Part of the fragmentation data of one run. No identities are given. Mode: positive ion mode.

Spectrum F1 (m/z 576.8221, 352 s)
strong (>30%): 102.0639 124.0758 133.0813 177.1052
medium (5-30%): 131.0651 134.0827 146.0882 155.0938 166.0823 168.1019 175.0888 221.1297
weak (<5%): 89.0562 103.0673 111.0677 113.0555 117.0859 135.0964 144.0714 157.0794 159.0954 178.1078 188.0950 196.0741 199.0849 199.1181 265.1556 437.2166 463.2329 569.2979

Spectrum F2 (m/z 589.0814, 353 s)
strong (>30%): 102.0640 124.0755 133.0809 146.0876 177.1053
medium (5-30%): 117.0862 131.0652 134.0847 144.0712 155.0932 166.0832 168.1012 175.0885 188.0959 221.1291
weak (<5%): 111.0682 113.0568 115.0715 137.0586 138.0281 142.0835 152.0529 159.0940 174.0651 178.1091 199.1170 210.1077 232.1198 265.1534 283.1629 305.1426 393.1934 437.2159 481.2430 525.2647 569.2900

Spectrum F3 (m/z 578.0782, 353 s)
strong (>30%): 102.0636 124.0761 133.0807 177.1049
medium (5-30%): 111.0681 117.0860 131.0653 134.0842 135.0937 144.0717 146.0875 155.0934 159.0965 160.0380 175.0889 178.1073 188.0954 221.1296
weak (<5%): 89.0596 113.0530 115.0700 120.0798 129.0991 137.0579 139.0482 142.0915 166.0812 168.1013 174.0634 190.1116 196.0770 199.1167 245.1253 327.1916 371.2132 481.2351

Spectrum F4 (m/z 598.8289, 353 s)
strong (>30%): 102.0638 124.0757 133.0808 144.0712 146.0875 166.0831 177.1047
medium (5-30%): 117.0868 131.0639 134.0834 138.0270 155.0926 160.0397 168.1004 174.0659 178.1079 182.0514 188.0958 210.1085 221.1295 232.1183 265.1536 287.1349 331.1584 393.1928 437.2183 481.2462 525.2662 569.2931
weak (<5%): 111.0686 122.0582 175.0870 254.1321

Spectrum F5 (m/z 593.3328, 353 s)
strong (>30%): 102.0636 124.0757 133.0810 144.0715 177.1050
medium (5-30%): 131.0645 134.0839 146.0877 155.0936 166.0834 168.0994 175.0870 178.1081 188.0956 190.1111 221.1292 393.1951 437.2192 481.2410
weak (<5%): 111.0691 113.0553 115.0716 117.0871 125.0808 196.0762 199.1202 210.1067 219.1119 243.1107 349.1716 419.2099 463.2341 507.2562 523.2581 525.2666 569.2964

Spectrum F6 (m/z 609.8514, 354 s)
strong (>30%): 102.0661 124.0787 133.0839 144.0744 177.1094
medium (5-30%): 131.0650 134.0869 137.0600 146.0920 155.0960 160.0432 166.0871 168.1036 174.0678 175.0923 178.1132 188.0990 210.1116 221.1351 232.1257 265.1607 349.1779 525.2822
weak (<5%): 117.0886 152.0564 159.0981 182.0525 190.1162 199.0878 199.1232 254.1382 393.1994 435.2096 437.2279 481.2540 569.3040

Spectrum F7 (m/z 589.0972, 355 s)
strong (>30%): 102.0657 124.0792 133.0834 177.1092
medium (5-30%): 111.0712 113.0568 115.0724 131.0679 134.0882 144.0735 146.0898 155.0972 159.0963 164.0963 168.1021 175.0920 178.1136 199.1315 204.0703 221.1361 265.1582
weak (<5%): 117.0879 157.0565 158.0895 159.1329 166.0853 182.0959 183.0746 185.0286 201.1091 223.1528 227.1058 233.0671 459.2723 470.2274 558.8019

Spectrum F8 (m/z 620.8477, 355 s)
strong (>30%): 133.0838 144.0745 177.1092 477.9818 539.9975
medium (5-30%): 102.0657 124.0783 138.0293 146.0907 155.0952 160.0422 166.0865 168.1031 178.1127 188.1002 210.1121 221.1341 232.1252 254.1366 265.1599 287.9437 289.9388 329.9540 331.9478 351.9529 353.9478 393.9645 413.9696 415.9663 437.2282 455.9800 457.9750 475.9859 541.0007 558.0071 613.3275

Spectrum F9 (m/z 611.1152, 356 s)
strong (>30%): 102.0667 124.0797 133.0848 177.1107
medium (5-30%): 111.0717 131.0682 144.0755 146.0922 155.0976 166.0869 168.1042 221.1362
weak (<5%): 113.0588 115.0734 117.0898 134.0875 135.1005 152.0578 159.1002 174.0694 175.0942 178.1144 188.0991 190.1172 196.0821 199.1236 210.1138 223.1510 265.1606 393.2009 481.2585

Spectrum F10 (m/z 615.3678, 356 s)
strong (>30%): 102.0665 124.0793 133.0848 146.0922 177.1100
medium (5-30%): 134.0880 144.0759 155.0972 166.0882 168.1051 178.1134 188.1004 221.1356 265.1613 349.1790 393.2031 437.2316
weak (<5%): 111.0723 117.0896 131.0695 159.1005 175.0938 182.0588 190.1173 199.1008 199.1211 212.1326 232.1282 305.1547 481.2553 525.2821 569.3065 613.3326

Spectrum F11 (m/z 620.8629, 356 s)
strong (>30%): 102.0669 124.0795 133.0849 177.1105 540.0014
medium (5-30%): 131.0686 134.0880 144.0754 146.0927 155.0972 166.0894 168.1049 178.1133 188.1006 221.1357 269.9344 289.9420 291.9380 331.9503 351.9566 353.9531 393.9669 413.9729 415.9680 455.9836 475.9891 477.9852 478.9828 541.0046 558.0127
weak (<5%): 117.0905 125.9912 159.0990 175.0944 373.9603 457.9810

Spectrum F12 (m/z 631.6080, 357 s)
strong (>30%): 133.0849 144.0758 166.0885 177.1102
medium (5-30%): 102.0667 124.0794 131.0667 137.0618 146.0920 155.0982 168.1064 174.0704 175.0931 178.1147 188.1008 210.1135 221.1362 232.1269 331.1703 349.1787 393.2073 435.2159 437.2318 481.2558 525.2817 569.3095 613.3350
weak (<5%): 134.0887 138.0312 149.0831 199.0933 199.1238 254.1397 265.1597

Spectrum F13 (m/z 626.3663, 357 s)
strong (>30%): 102.0667 124.0796 133.0845 144.0751 177.1105 623.0277
medium (5-30%): 113.0577 117.0907 131.0687 134.0886 146.0925 155.0974 159.0985 166.0877 168.1058 175.0943 178.1132 188.1011 190.1173 199.1247 210.1129 221.1357 265.1610 349.1791 393.2059 437.2321 481.2586 525.2858 613.3349 624.0283
weak (<5%): 174.0717 199.0925 232.1255 287.1443 463.2471 569.3085

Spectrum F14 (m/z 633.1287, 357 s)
strong (>30%): 102.0672 124.0800 133.0856 177.1114
medium (5-30%): 117.0911 131.0692 134.0891 144.0763 146.0932 155.0980 166.0891 168.1063 188.1024 210.1153 221.1382
weak (<5%): 89.0597 111.0723 113.0598 115.0750 137.0612 152.0594 159.1008 175.0949 178.1139 182.0552 190.1183 196.0854 199.1241 232.1267 265.1615 283.1741 309.1890 393.2072 481.2578 525.2845 569.3141

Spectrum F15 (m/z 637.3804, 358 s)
strong (>30%): 102.0672 124.0803 133.0856 144.0758 177.1114
medium (5-30%): 111.0728 117.0913 134.0896 146.0928 155.0981 166.0890 168.1052 178.1142 188.1028 190.1194 210.1145 221.1367 232.1294 349.1805 393.2069 437.2314 481.2603 569.3130
weak (<5%): 113.0588 122.0628 131.0700 137.0608 138.0306 175.0935 182.0566 199.0933 199.1233 219.1200 265.1631 463.2506 525.2828

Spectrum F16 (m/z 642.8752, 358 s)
strong (>30%): 102.0672 124.0800 133.0857 144.0762 166.0891 177.1112
medium (5-30%): 131.0662 134.0895 137.0616 146.0925 155.0981 168.1068 175.0932 188.1017 190.1186 199.0919 210.1149 221.1370 232.1275 254.1422 265.1620 481.2599 569.3127 613.3340
weak (<5%): 113.0597 159.0994 160.0444 174.0731 178.1138 182.0585 199.1254 331.1708 419.2263 437.2338

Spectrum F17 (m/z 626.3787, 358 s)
strong (>30%): 133.0853 177.1107 623.0295 624.0327
medium (5-30%): 102.0673 111.0712 117.0915 124.0798 134.0890 144.0761 146.0929 155.0978 166.0902 168.1064 178.1149 188.1024 221.1380 476.9926 481.2604 540.0016 541.0095
weak (<5%): 125.9903 131.0704 159.1033 190.1187 199.0910 199.1220 222.1406 305.1534 332.9431 349.1814 394.9799 437.2371 478.9852 542.0101 622.0237

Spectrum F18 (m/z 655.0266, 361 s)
strong (>30%): 102.0489 124.0575 133.0618 146.0665 177.0790
medium (5-30%): 111.0521 117.0691 131.0460 134.0636 144.0506 155.0697 166.0582 168.0754 175.0648 188.0689 199.0895 221.0971
weak (<5%): 89.0423 113.0394 115.0547 159.0733 164.0739 178.0829 190.0843 219.0816 265.1139 283.1247

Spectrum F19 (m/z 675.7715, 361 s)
strong (>30%): 102.0487 124.0580 133.0616 144.0504 177.0791
medium (5-30%): 117.0692 134.0642 146.0667 155.0700 166.0590 168.0757 175.0623 178.0834 188.0678 190.0850 199.0886 210.0772 221.0973 232.0862 254.0953 265.1150 309.1320 349.1179 375.1276 393.1380 437.1524 481.1722 657.2476
weak (<5%): 131.0428 147.0097 174.0410 196.0499 222.0994 331.1115 569.2075 613.2294

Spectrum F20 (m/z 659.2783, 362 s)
strong (>30%): 102.0484 133.0615 146.0663 177.0787
medium (5-30%): 111.0535 117.0701 124.0570 131.0473 134.0644 144.0498 155.0699 166.0585 168.0737 175.0628 178.0838 188.0669 190.0840 210.0769 221.0965 265.1131 349.1169 393.1364 437.1547 525.1877 657.2523
weak (<5%): 113.0381 120.0574 137.0411 138.0036 147.0687 179.0913 199.0844 212.0956 219.0799 375.1253 569.2079

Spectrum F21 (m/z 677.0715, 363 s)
strong (>30%): 102.0544 124.0646 133.0688 177.0894
medium (5-30%): 131.0530 134.0711 144.0583 146.0745 155.0788 166.0677 168.0848 175.0727 178.0916 199.0984 221.1098
weak (<5%): 111.0591 113.0437 115.0596 117.0754 137.0446 147.0763 159.0800 188.0778 190.0940 219.0947 283.1362

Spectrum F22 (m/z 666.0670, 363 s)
strong (>30%): 102.0538 124.0648 133.0688 146.0744 177.0888
medium (5-30%): 111.0574 115.0610 117.0766 131.0527 155.0789 159.0787 168.0842 175.0714 190.0941 199.0994 221.1092 265.1285 621.9512
weak (<5%): 89.0494 113.0460 129.0839 134.0701 137.0476 142.0720 144.0573 147.0568 152.0392 156.0562 171.0861 178.0923 179.0742 210.0888 391.1449 402.4827 439.1606 664.1161

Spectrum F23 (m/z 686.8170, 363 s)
strong (>30%): 102.0547 124.0643 133.0687 177.0892
medium (5-30%): 131.0520 134.0717 144.0582 146.0746 155.0783 166.0672 168.0847 175.0730 221.1097
weak (<5%): 111.0588 113.0445 115.0600 117.0761 159.0813 178.0917 188.0781 190.0950 199.0990 210.0894 219.0918 232.0983 265.1306 309.1505 481.1974

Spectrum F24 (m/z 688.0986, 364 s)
strong (>30%): 102.0574 124.0685 133.0728 177.0939
medium (5-30%): 111.0615 113.0490 117.0799 131.0563 134.0765 144.0622 146.0785 155.0831 168.0892 175.0778 199.1055 221.1150
weak (<5%): 115.0638 120.0683 142.0771 159.0847 166.0729 178.0975 188.0851 219.1003 265.1365

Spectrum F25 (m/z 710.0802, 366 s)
strong (>30%): 102.0535 124.0637 133.0676 146.0738 177.0873
medium (5-30%): 117.0752 131.0518 134.0705 144.0568 155.0771 166.0667 168.0824 175.0718 199.0970 221.1077
weak (<5%): 111.0577 113.0442 115.0590 159.0792 178.0906 188.0766 190.0937 232.0983 265.1275 309.1459

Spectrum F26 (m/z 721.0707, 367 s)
strong (>30%): 102.0513 124.0607 133.0645 146.0698 177.0832
medium (5-30%): 131.0485 155.0735 168.0799 175.0680 199.0935 221.1024
weak (<5%): 89.0453 111.0546 113.0411 115.0569 117.0725 134.0668 144.0530 159.0758 166.0634 178.0862 188.0728 190.0892 219.0875 243.1137 265.1211 309.1401

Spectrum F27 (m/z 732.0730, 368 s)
strong (>30%): 102.0513 124.0606 133.0647 177.0835
medium (5-30%): 131.0485 144.0534 146.0701 155.0737 166.0625 168.0797 175.0673 199.0925 221.1018
weak (<5%): 111.0543 113.0409 115.0568 117.0720 134.0677 159.0760 178.0866 188.0729 190.0885 210.0820 265.1210

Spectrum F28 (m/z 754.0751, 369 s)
strong (>30%): 102.0505 124.0599 133.0638 177.0821
medium (5-30%): 117.0716 131.0480 134.0662 144.0525 146.0691 155.0727 166.0619 168.0779 175.0662 188.0711 199.0913 221.1005
weak (<5%): 111.0539 113.0403 115.0562 159.0744 178.0857 190.0873 210.0789 219.0849 243.1092 265.1199

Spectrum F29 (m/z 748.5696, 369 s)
strong (>30%): 102.0501 124.0596 133.0633 146.0686 177.0825
medium (5-30%): 117.0708 131.0485 144.0524 155.0725 166.0618 168.0779 178.0843 188.0715 190.0876 210.0812 221.1005 232.0887 265.1188 349.1264 393.1402 437.1607
weak (<5%): 89.0448 111.0554 113.0405 134.0673 137.0380 157.0567 159.0730 175.0640 199.0914 212.0959 219.0830 481.1786 613.2368 657.2542 745.2991

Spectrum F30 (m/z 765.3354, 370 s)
strong (>30%): 102.0843 124.1007 133.1077 146.1168 177.1405
medium (5-30%): 117.1098 131.0913 134.1108 144.0996 155.1238 166.1163 168.1335 175.1236 199.1563 221.1739
weak (<5%): 111.0908 113.0778 115.0940 159.1268 178.1437 188.1330 190.1494 265.2061 309.2394

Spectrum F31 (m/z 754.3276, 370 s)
strong (>30%): 102.0838 124.1007 133.1070 146.1170 177.1400
medium (5-30%): 117.1103 131.0909 134.1103 155.1237 159.1272 168.1333 175.1237 178.1436 199.1567 221.1730
weak (<5%): 89.0732 111.0899 113.0772 115.0925 120.0988 144.1007 157.1119 164.1317 166.1177 188.1332 190.1502 212.1701 219.1594 243.1897 265.2072

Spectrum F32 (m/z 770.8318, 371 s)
strong (>30%): 102.0838 124.1005 133.1073 146.1167 177.1400
medium (5-30%): 117.1098 131.0905 144.0996 155.1242 159.1263 166.1164 168.1339 175.1229 178.1443 188.1328 190.1512 199.1560 221.1742 232.1667 265.2070
weak (<5%): 111.0903 113.0781 134.1104 149.1094 157.1098 210.1502 212.1671 219.1550 254.1816 331.2239 349.2385 393.2695 437.3031 481.3358 525.3690 745.5382

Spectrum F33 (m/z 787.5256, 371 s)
strong (>30%): 102.1067 124.1277 133.1369 146.1489 177.1795
medium (5-30%): 117.1360 131.1197 134.1400 144.1315 155.1576 168.1700 175.1627 199.2009 221.2217
weak (<5%): 89.0938 111.1150 113.1027 115.1187 157.1457 159.1620 166.1527 178.1836 188.1749 190.1920 219.2058 243.2432 265.2640 309.3067

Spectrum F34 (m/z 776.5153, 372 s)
strong (>30%): 102.1068 124.1277 133.1368 146.1490 177.1795
medium (5-30%): 117.1349 131.1199 134.1397 155.1583 168.1705 175.1621 199.2015 221.2221
weak (<5%): 111.1145 113.1018 115.1183 144.1310 157.1454 159.1620 166.1531 178.1824 188.1746 190.1929 210.1941 219.2071 243.2433 265.2650 309.3081

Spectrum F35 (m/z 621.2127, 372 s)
strong (>30%): 102.1066 124.1279 133.1367 177.1797
medium (5-30%): 111.1147 131.1198 134.1399 146.1489 155.1576 168.1704 175.1633 221.2215 394.1183 456.1615 476.1739 478.1717 540.2122 558.2283
weak (<5%): 113.1030 115.1196 117.1356 144.1310 159.1629 166.1519 178.1835 199.2002 265.2635 290.0515 332.0813 352.0938 414.1335 416.1305 541.2166

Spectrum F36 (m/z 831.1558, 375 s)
strong (>30%): 102.0559 124.0661 133.0708 177.0917
medium (5-30%): 117.0780 131.0547 134.0730 144.0602 146.0766 155.0805 168.0871 175.0756 178.0947 190.0969 199.1018 221.1127
weak (<5%): 113.0463 115.0620 157.0677 159.0835 161.0988 166.0705 188.0811 219.0963 243.1211 265.1331 309.1547

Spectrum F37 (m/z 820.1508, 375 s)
strong (>30%): 102.0558 124.0660 133.0703 177.0912
medium (5-30%): 117.0782 131.0540 134.0732 144.0594 146.0767 155.0804 168.0870 175.0753 190.0976 199.1014 221.1130 265.1337
weak (<5%): 111.0591 113.0454 115.0619 159.0825 161.0970 166.0701 178.0942 188.0809 212.1067 219.0968 243.1222 309.1557

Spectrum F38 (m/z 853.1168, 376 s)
strong (>30%): 102.0501 124.0590 133.0630 146.0678 177.0811
medium (5-30%): 113.0402 117.0706 131.0475 144.0517 155.0717 166.0608 168.0769 175.0652 178.0841 199.0901 221.0992
weak (<5%): 89.0444 111.0537 115.0552 134.0658 157.0581 159.0735 161.0885 188.0690 190.0856 210.0789 212.0950 219.0838 243.1085 265.1182 309.1371

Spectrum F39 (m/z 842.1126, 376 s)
strong (>30%): 102.0497 124.0586 133.0628 146.0680 177.0812
medium (5-30%): 113.0400 117.0697 131.0478 134.0664 155.0714 168.0773 175.0655 178.0841 190.0869 199.0903 221.0990 265.1174
weak (<5%): 111.0530 115.0547 144.0515 157.0593 159.0730 161.0876 166.0596 188.0688 201.0749 210.0815 219.0841 243.1097 309.1350 353.1546

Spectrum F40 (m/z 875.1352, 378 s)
strong (>30%): 102.0511 124.0606 133.0644 146.0697 177.0831
medium (5-30%): 117.0717 131.0490 134.0682 144.0529 155.0734 166.0625 168.0791 175.0671 190.0890 199.0920 221.1017 265.1214
weak (<5%): 89.0456 111.0548 113.0419 157.0609 159.0745 161.0895 178.0862 188.0716 210.0808 212.0980 219.0866 232.0912 243.1112 309.1397

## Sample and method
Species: Homo sapiens
Instrument: maXis
Method: aqueous extract, maXis
Material: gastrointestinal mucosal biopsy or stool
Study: Human dataset
Tags: Human, Gastrointestinal tract
